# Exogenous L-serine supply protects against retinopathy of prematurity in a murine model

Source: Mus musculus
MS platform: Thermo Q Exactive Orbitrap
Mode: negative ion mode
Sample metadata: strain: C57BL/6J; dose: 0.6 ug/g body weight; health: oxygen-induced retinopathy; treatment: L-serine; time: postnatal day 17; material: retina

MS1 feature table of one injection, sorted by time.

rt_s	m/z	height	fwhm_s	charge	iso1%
391	117.0542	1.2e4	27	-	-
393	154.9408	3.2e4	74	-	-
393	131.0599	1.7e4	58	-	-
394	134.0538	1.9e4	36	-	-
394	144.0188	1.2e4	30	-	-
395	133.0392	6.6e4	42	-	-
395	195.9675	4.2e4	74	-	-
395	147.0296	3.4e4	44	-	-
395	380.0757	2.6e4	8	-	-
395	259.0936	1.3e4	28	-	-
395	105.0318	1.2e4	24	-	-
395	181.0716	1.2e4	20	-	-
397	232.0272	3.1e4	21	-	-
397	106.0476	1.9e4	10	-	-
397	109.0505	1.6e4	22	-	-
397	484.1532	1.3e4	8	-	-
397	121.0279	1.2e4	8	-	-
397	173.0565	1.2e4	22	-	-
397	173.0647	1.2e4	23	-	-
398	106.0592	8.1e4	14	-	-
398	117.0191	4.8e4	5	-	-
398	111.0395	3.9e4	9	-	-
398	107.0551	3.1e4	13	-	-
398	153.9965	2.3e4	13	-	-
398	156.9391	1.5e4	38	-	-
401	139.0055	1.9e4	26	-	-
401	464.1767	1.7e4	9	-	-
402	73.0282	4.2e4	16	-	-
402	281.0348	3.8e4	16	-	-
402	309.1113	2.5e4	26	-	-
402	94.9625	2.2e4	16	-	-
402	153.0290	1.5e4	17	-	-
402	339.0491	1.5e4	15	-	-
403	250.0377	1.1e5	19	-	-
403	123.9006	1.0e5	106	-	-
403	555.2363	9.4e4	19	1	36
403	569.2522	8.8e4	19	-	-
403	583.2679	6.0e4	18	-	-
403	509.1123	4.4e4	11	-	-
403	541.2207	4.2e4	19	-	-
403	166.0528	4.0e4	63	-	-
403	495.1165	3.7e4	13	-	-
403	281.0170	3.4e4	17	-	-
403	396.0704	2.4e4	11	-	-
403	303.0277	1.9e4	19	-	-
403	425.0120	1.9e4	20	-	-
403	525.0860	1.8e4	11	-	-
403	122.0233	1.4e4	16	-	-
403	169.0161	1.2e4	5	-	-
403	494.1197	1.2e4	6	-	-
404	164.0562	5.8e4	19	-	-
404	110.0233	5.3e4	19	-	-
404	117.0192	5.3e4	11	-	-
404	112.0156	2.2e4	15	-	-
404	134.8632	1.6e4	23	-	-
404	296.0987	1.3e4	10	-	-
404	368.0756	1.2e4	10	-	-
405	223.0380	4.3e4	19	-	-
405	111.0399	4.3e4	10	-	-
405	152.0337	2.5e4	15	-	-
405	244.0581	1.4e4	12	-	-
405	116.9581	1.3e4	38	-	-
405	410.1221	1.2e4	16	-	-
407	265.0429	1.0e5	19	-	-
407	106.0199	7.6e4	28	-	-
407	570.2555	2.5e4	17	-	-
407	584.2713	2.1e4	17	-	-
407	161.0076	1.5e4	9	-	-
407	191.0753	1.2e4	10	-	-
408	158.0806	3.9e4	16	-	-
408	137.9850	2.0e4	28	-	-
408	341.0783	2.0e4	14	-	-
408	217.1079	1.7e4	14	-	-
408	90.9700	1.5e4	38	-	-
408	228.0989	1.4e4	7	-	-
408	82.9528	1.3e4	11	-	-
408	109.0504	1.2e4	6	-	-
409	121.0278	1.7e4	15	-	-
410	130.0494	6.5e4	20	-	-
410	106.0597	6.2e4	12	-	-
410	381.0051	4.4e4	21	-	-
410	119.0473	2.3e4	4	-	-
410	234.0982	1.9e4	13	-	-
410	244.0825	1.3e4	11	-	-
412	130.0211	4.4e4	14	-	-
412	178.0607	3.3e4	12	-	-
412	359.1236	2.4e4	27	-	-
412	333.0924	2.3e4	8	-	-
412	305.0355	2.2e4	16	-	-
412	205.8309	1.7e4	26	-	-
412	820.5672	1.7e4	13	-	-
412	190.0607	1.5e4	53	-	-
412	684.2696	1.3e4	9	-	-
412	254.1034	1.2e4	22	-	-
412	188.0197	1.2e4	5	-	-
413	132.8663	3.4e4	14	-	-
413	435.0876	3.0e4	14	-	-
413	78.3860	2.9e4	23	-	-
413	157.3163	1.7e4	15	-	-
413	226.5358	1.6e4	15	-	-
413	166.0495	1.5e4	15	-	-
413	86.8510	1.4e4	9	-	-
413	199.0974	1.4e4	54	-	-
413	341.1943	1.3e4	12	-	-
413	132.0305	1.3e4	27	-	-
414	192.0215	8.1e4	18	-	-
414	328.0439	3.9e4	17	-	-
414	194.9384	3.4e4	10	-	-
414	99.0073	2.8e4	16	-	-
414	212.8333	2.7e4	40	-	-
414	100.6828	2.3e4	10	-	-
416	462.3148	2.6e4	19	-	-
416	78.3553	2.5e4	15	-	-
416	69.8924	1.8e4	19	-	-
416	155.9452	1.4e4	9	-	-
417	194.0476	5.8e4	7	-	-
417	154.0606	5.8e4	21	-	-
417	113.0342	3.7e4	26	-	-
417	84.7179	3.6e4	19	-	-
417	200.0597	2.9e4	16	-	-
417	222.0104	2.4e4	10	-	-
417	121.0279	2.1e4	20	-	-
417	69.9187	2.1e4	22	-	-
417	67.1816	1.8e4	10	-	-
417	78.3851	1.7e4	26	-	-
417	91.7170	1.4e4	13	-	-
418	256.0304	8.1e4	23	-	-
418	88.4910	3.8e4	12	-	-
418	221.9247	3.7e4	10	-	-
418	219.0316	3.3e4	17	-	-
418	103.0197	3.2e4	16	-	-
418	100.6828	3.1e4	10	-	-
418	115.5803	2.9e4	18	-	-
418	462.3204	2.8e4	17	-	-
418	107.0148	2.8e4	27	-	-
418	827.9968	2.6e4	13	-	-
418	214.8313	2.5e4	21	-	-
418	67.3335	2.2e4	12	-	-
418	69.9179	2.1e4	23	-	-
418	78.3561	2.0e4	16	-	-
418	84.5511	1.9e4	12	-	-
418	78.3880	1.8e4	11	-	-
418	69.9447	1.5e4	9	-	-
418	96.9835	1.5e4	44	-	-
418	148.0694	1.2e4	12	-	-
420	84.7171	4.0e4	10	-	-
420	90.0292	4.0e4	14	-	-
420	115.0192	3.5e4	13	-	-
420	78.9656	3.1e4	14	-	-
420	575.0062	3.0e4	10	-	-
420	629.2633	2.9e4	13	-	-
420	69.9186	2.8e4	13	-	-
420	115.5795	2.7e4	17	-	-
420	279.6741	2.5e4	22	-	-
420	411.1083	2.2e4	14	-	-
420	137.0704	2.1e4	13	-	-
420	89.2550	2.1e4	14	-	-
420	323.4419	1.7e4	6	-	-
420	86.6289	1.7e4	12	-	-
420	292.8904	1.5e4	8	-	-
420	115.5246	1.3e4	16	-	-
421	288.9847	1.0e5	14	-	-
421	78.3865	4.4e4	14	-	-
421	269.9778	4.1e4	13	-	-
421	353.9613	3.0e4	16	-	-
421	100.6836	2.8e4	13	-	-
421	294.9923	2.8e4	12	-	-
421	684.2883	2.4e4	13	-	-
421	279.6760	2.2e4	10	-	-
421	157.3179	2.2e4	18	-	-
421	85.7497	2.1e4	19	-	-
421	217.8344	2.0e4	32	-	-
421	69.8930	2.0e4	18	-	-
421	167.0558	1.9e4	13	-	-
421	226.5369	1.9e4	14	-	-
421	83.8189	1.9e4	17	-	-
421	87.0736	1.7e4	13	-	-
421	489.9472	1.7e4	8	-	-
421	121.9928	1.7e4	22	-	-
421	86.1877	1.7e4	16	-	-
421	74.0234	1.6e4	22	-	-
421	87.2971	1.6e4	23	-	-
421	79.9516	1.5e4	22	-	-
421	78.7860	1.4e4	21	-	-
422	201.0561	1.0e5	17	-	-
422	215.8363	3.9e4	139	-	-
422	88.4903	3.7e4	8	-	-
422	192.9966	2.9e4	14	-	-
422	157.3167	2.6e4	16	-	-
422	906.1381	2.5e4	18	-	-
422	252.0171	2.2e4	24	-	-
422	69.9195	2.0e4	14	-	-
422	176.0450	1.8e4	70	-	-
424	71.0126	9.4e4	21	-	-
424	235.0381	6.5e4	17	-	-
424	194.0477	5.6e4	9	-	-
424	245.0766	4.1e4	17	-	-
424	87.0440	3.7e4	12	-	-
424	350.1078	2.8e4	16	-	-
424	72.9918	2.7e4	13	-	-
